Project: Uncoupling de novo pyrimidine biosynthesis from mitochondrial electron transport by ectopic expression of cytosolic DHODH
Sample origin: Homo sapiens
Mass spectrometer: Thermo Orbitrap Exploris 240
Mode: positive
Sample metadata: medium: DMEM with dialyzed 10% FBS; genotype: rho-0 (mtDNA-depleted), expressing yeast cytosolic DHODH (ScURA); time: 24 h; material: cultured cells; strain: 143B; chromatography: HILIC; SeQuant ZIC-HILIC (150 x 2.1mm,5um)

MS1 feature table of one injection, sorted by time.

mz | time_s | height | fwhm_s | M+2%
421.111 | 475 | 7.4e5 | 7 | -
353.109 | 475 | 5.6e5 | 7 | -
149.057 | 475 | 4.1e5 | 9 | -
245.007 | 475 | 2.4e5 | 9 | -
168.123 | 475 | 1.7e5 | 11 | -
400.244 | 475 | 1.2e5 | 8 | -
241.155 | 476 | 3.9e5 | 13 | -
333.177 | 476 | 3.4e5 | 9 | -
156.991 | 476 | 9.3e4 | 8 | -
184.057 | 478 | 1.1e6 | 10 | -
184.037 | 478 | 9.4e5 | 5 | -
91.785 | 478 | 5.0e5 | 6 | -
397.157 | 479 | 3.5e5 | 16 | -
88.039 | 479 | 3.3e5 | 9 | -
187.126 | 479 | 3.1e5 | 7 | -
226.925 | 480 | 6.6e5 | 12 | -
158.165 | 480 | 2.8e5 | 23 | -
291.253 | 480 | 2.1e5 | 7 | -
429.111 | 480 | 1.7e5 | 9 | -
86.096 | 481 | 1.1e6 | 13 | -
98.984 | 481 | 8.6e5 | 6 | -
561.196 | 481 | 7.1e5 | 7 | -
61.134 | 481 | 3.6e5 | 5 | -
696.206 | 481 | 3.4e5 | 15 | -
339.108 | 481 | 3.3e5 | 10 | -
427.232 | 481 | 2.7e5 | 16 | -
264.048 | 481 | 2.5e5 | 16 | -
328.197 | 481 | 2.5e5 | 10 | -
256.176 | 481 | 1.7e5 | 26 | -
80.974 | 481 | 1.5e5 | 6 | -
91.785 | 482 | 8.2e5 | 8 | -
733.272 | 482 | 6.1e5 | 8 | -
652.730 | 482 | 4.9e5 | 5 | -
60.044 | 482 | 4.4e5 | 12 | -
560.217 | 482 | 4.2e5 | 6 | -
641.739 | 482 | 4.1e5 | 6 | -
263.050 | 482 | 2.7e5 | 21 | -
63.092 | 482 | 2.5e5 | 10 | -
60.081 | 482 | 1.9e5 | 10 | -
60.081 | 482 | 1.5e5 | 9 | -
572.188 | 483 | 9.8e5 | 7 | -
480.654 | 483 | 4.6e5 | 9 | -
592.162 | 483 | 3.8e5 | 8 | -
561.698 | 483 | 2.2e5 | 7 | -
184.108 | 484 | 1.1e6 | 7 | -
367.164 | 484 | 3.1e5 | 5 | -
104.107 | 484 | 1.9e5 | 6 | -
130.159 | 484 | 1.3e5 | 118 | -
64.248 | 484 | 1.2e5 | 5 | -
151.097 | 484 | 5.8e5 | 680 | -
184.097 | 484 | 4.6e5 | 11 | -
842.034 | 484 | 4.1e5 | 5 | -
386.113 | 484 | 2.6e5 | 6 | -
470.144 | 484 | 2.1e5 | 6 | -
308.279 | 484 | 2.0e5 | 6 | -
377.151 | 485 | 7.8e5 | 12 | -
400.112 | 485 | 2.3e5 | 5 | -
176.055 | 485 | 1.8e5 | 8 | -
222.029 | 486 | 5.6e5 | 12 | -
263.054 | 486 | 2.8e5 | 21 | -
367.112 | 486 | 2.0e5 | 10 | -
297.588 | 487 | 6.8e5 | 7 | -
209.139 | 487 | 5.2e5 | 10 | -
401.216 | 487 | 2.2e5 | 8 | -
327.008 | 487 | 2.2e5 | 264 | -
345.106 | 487 | 2.2e5 | 7 | -
219.098 | 487 | 2.0e5 | 7 | -
307.576 | 487 | 1.8e5 | 6 | -
199.144 | 487 | 1.7e5 | 9 | -
272.259 | 487 | 1.3e5 | 39 | -
329.232 | 487 | 1.3e5 | 7 | -
118.061 | 487 | 1.1e5 | 4 | -
279.159 | 487 | 1.0e5 | 317 | -
542.664 | 487 | 9.7e4 | 5 | -
841.535 | 488 | 2.1e5 | 6 | -
514.143 | 488 | 2.0e5 | 12 | -
535.121 | 488 | 1.9e5 | 8 | -
199.180 | 488 | 1.3e5 | 398 | -
336.577 | 488 | 1.2e5 | 7 | -
600.337 | 488 | 1.1e5 | 4 | -
456.201 | 488 | 1.0e5 | 7 | -
275.020 | 488 | 7.4e4 | 7 | -
841.785 | 489 | 4.9e5 | 7 | -
381.104 | 489 | 2.6e5 | 9 | -
172.116 | 489 | 2.3e5 | 374 | -
131.070 | 489 | 1.4e5 | 29 | -
396.332 | 489 | 1.3e5 | 15 | -
254.160 | 489 | 1.3e5 | 383 | -
487.098 | 489 | 1.3e5 | 6 | -
99.055 | 489 | 1.1e5 | 7 | -
225.168 | 489 | 8.1e4 | 15 | -
421.112 | 489 | 6.4e4 | 5 | -
417.271 | 490 | 4.0e5 | 8 | -
382.019 | 490 | 2.7e5 | 13 | -
228.037 | 490 | 2.5e5 | 8 | -
416.113 | 490 | 1.3e5 | 8 | -
405.198 | 490 | 1.0e5 | 7 | -
249.108 | 490 | 8.1e4 | 4 | -
547.077 | 490 | 6.8e4 | 7 | -
89.107 | 490 | 6.2e4 | 33 | -
